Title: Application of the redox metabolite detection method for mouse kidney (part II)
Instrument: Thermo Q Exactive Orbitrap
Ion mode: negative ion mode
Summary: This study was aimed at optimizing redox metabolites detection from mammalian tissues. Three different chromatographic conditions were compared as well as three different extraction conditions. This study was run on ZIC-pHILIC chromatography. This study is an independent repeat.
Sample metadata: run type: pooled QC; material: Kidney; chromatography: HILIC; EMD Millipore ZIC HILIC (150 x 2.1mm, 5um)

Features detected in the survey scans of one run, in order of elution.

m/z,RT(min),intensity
361.018,10.18,1.1e5
613.143,10.18,5.8e4
650.040,10.18,4.7e4
85.029,10.20,5.4e5
83.014,10.20,2.1e5
343.029,10.20,1.8e5
246.977,10.20,1.0e5
194.082,10.20,8.4e4
281.028,10.20,8.3e4
213.982,10.20,7.9e4
271.105,10.20,7.8e4
253.050,10.24,3.8e5
390.982,10.24,3.0e5
405.029,10.24,3.0e5
317.110,10.24,2.9e5
213.002,10.24,2.2e5
192.973,10.24,2.2e5
168.991,10.24,2.2e5
313.004,10.24,1.7e5
130.999,10.24,1.6e5
361.039,10.24,1.1e5
284.974,10.24,9.8e4
229.553,10.24,8.5e4
491.007,10.24,8.0e4
251.017,10.24,7.8e4
351.098,10.24,7.1e4
208.046,10.24,6.4e4
306.969,10.24,5.7e4
142.999,10.24,5.3e4
151.001,10.24,5.3e4
414.888,10.24,4.9e4
299.038,10.24,4.8e4
243.027,10.25,6.5e4
442.963,10.27,1.9e5
318.966,10.27,8.7e4
258.038,10.27,7.4e4
167.997,10.27,6.5e4
482.097,10.27,5.2e4
408.992,10.27,4.7e4
364.985,10.29,2.0e5
460.115,10.31,4.4e5
380.047,10.31,1.0e5
276.932,10.31,7.4e4
280.104,10.31,7.1e4
275.032,10.31,6.1e4
298.937,10.31,5.3e4
539.067,10.31,5.2e4
75.045,10.31,4.9e4
105.056,10.31,4.7e4
122.968,10.34,3.1e5
169.087,10.34,8.1e4
250.947,10.34,6.8e4
162.960,10.34,6.8e4
228.997,10.34,6.2e4
92.022,10.34,4.9e4
382.996,10.34,4.8e4
116.080,10.34,4.6e4
298.914,10.36,6.7e4
173.016,10.38,2.0e5
140.978,10.38,1.5e5
74.994,10.38,1.3e5
406.903,10.38,5.9e4
184.968,10.38,5.9e4
412.986,10.38,5.0e4
320.896,10.38,4.7e4
369.022,10.40,3.6e5
228.932,10.40,1.7e5
222.915,10.40,1.6e5
260.998,10.40,1.2e5
262.907,10.40,6.3e4
90.971,10.42,5.0e5
156.943,10.42,2.8e5
188.939,10.42,2.2e5
266.088,10.42,1.5e5
391.004,10.42,1.4e5
206.950,10.42,1.1e5
231.027,10.42,1.1e5
204.913,10.42,8.3e4
180.958,10.42,7.9e4
246.930,10.42,5.7e4
138.942,10.42,5.7e4
78.959,10.45,1.8e5
258.921,10.45,1.3e5
232.925,10.45,1.1e5
173.957,10.45,1.0e5
174.955,10.45,8.8e4
140.966,10.45,7.6e4
328.925,10.45,5.7e4
244.906,10.45,5.1e4
235.121,10.45,4.9e4
233.078,10.47,6.1e4
229.012,10.49,4.2e5
96.977,10.49,2.7e5
103.004,10.49,2.0e5
154.947,10.49,1.6e5
267.958,10.49,1.5e5
458.903,10.49,7.7e4
307.951,10.49,7.1e4
254.015,10.49,6.6e4
275.125,10.49,6.6e4
287.136,10.49,6.2e4
510.041,10.49,5.4e4
198.986,10.49,5.1e4
239.140,10.49,5.1e4
235.962,10.51,9.6e4
324.995,10.51,5.9e4
346.977,10.51,5.3e4
201.986,10.53,2.7e5
303.013,10.53,2.4e5
282.065,10.53,1.7e5
180.004,10.53,8.9e4
223.994,10.53,7.6e4
172.025,10.53,7.2e4
195.969,10.53,7.1e4
179.992,10.53,6.7e4
86.025,10.53,6.7e4
282.107,10.53,6.4e4
172.970,10.53,5.9e4
219.984,10.53,5.5e4
229.959,10.53,5.4e4
182.009,10.53,5.3e4
340.960,10.53,5.1e4
444.032,10.53,4.8e4
263.942,10.55,8.0e4
276.084,10.55,7.4e4
281.031,10.56,2.9e5
161.994,10.56,2.3e5
217.989,10.56,1.4e5
400.990,10.56,1.1e5
303.935,10.56,8.3e4
206.031,10.56,7.0e4
295.967,10.56,7.0e4
275.936,10.56,6.3e4
219.978,10.56,5.2e4
445.017,10.56,5.1e4
114.020,10.56,4.9e4
236.988,10.58,3.6e5
422.972,10.58,6.8e4
309.046,10.58,4.9e4
259.970,10.60,4.8e5
322.045,10.60,2.9e5
357.948,10.60,2.5e5
271.105,10.60,1.7e5
194.039,10.60,1.2e5
358.102,10.60,1.1e5
201.004,10.60,9.5e4
297.955,10.60,8.6e4
281.953,10.60,8.2e4
298.024,10.60,6.9e4
150.002,10.60,6.1e4
155.071,10.60,4.9e4
399.904,10.60,4.8e4
401.912,10.60,4.8e4
326.989,10.60,4.8e4
168.007,10.60,4.7e4
379.930,10.62,1.1e5
163.025,10.63,3.3e5
252.924,10.63,2.0e5
118.952,10.63,1.5e5
152.927,10.63,1.3e5
235.992,10.63,1.1e5
314.965,10.63,1.0e5
238.910,10.63,9.8e4
220.900,10.63,9.4e4
357.000,10.63,9.4e4
116.983,10.63,9.1e4
192.920,10.63,7.3e4
213.186,10.63,7.2e4
499.889,10.63,6.2e4
127.040,10.63,6.0e4
137.024,10.63,5.8e4
200.986,10.63,4.9e4
232.902,10.63,4.9e4
369.082,10.63,4.8e4
412.883,10.65,6.4e4
260.892,10.65,5.8e4
455.925,10.65,5.8e4
176.936,10.67,4.7e5
333.059,10.67,3.4e5
254.913,10.67,2.8e5
314.905,10.67,2.8e5
312.060,10.67,2.5e5
158.944,10.67,1.8e5
177.004,10.67,1.7e5
198.918,10.67,1.2e5
333.120,10.67,1.1e5
288.997,10.67,1.0e5
136.962,10.67,9.9e4
234.914,10.67,8.7e4
133.010,10.67,8.5e4
477.907,10.67,7.4e4
334.880,10.67,7.2e4
291.012,10.67,6.1e4
88.040,10.67,5.7e4
180.952,10.67,5.1e4
196.929,10.67,4.8e4
320.075,10.69,1.1e5
196.895,10.71,2.1e5
336.887,10.71,1.7e5
349.022,10.71,1.3e5
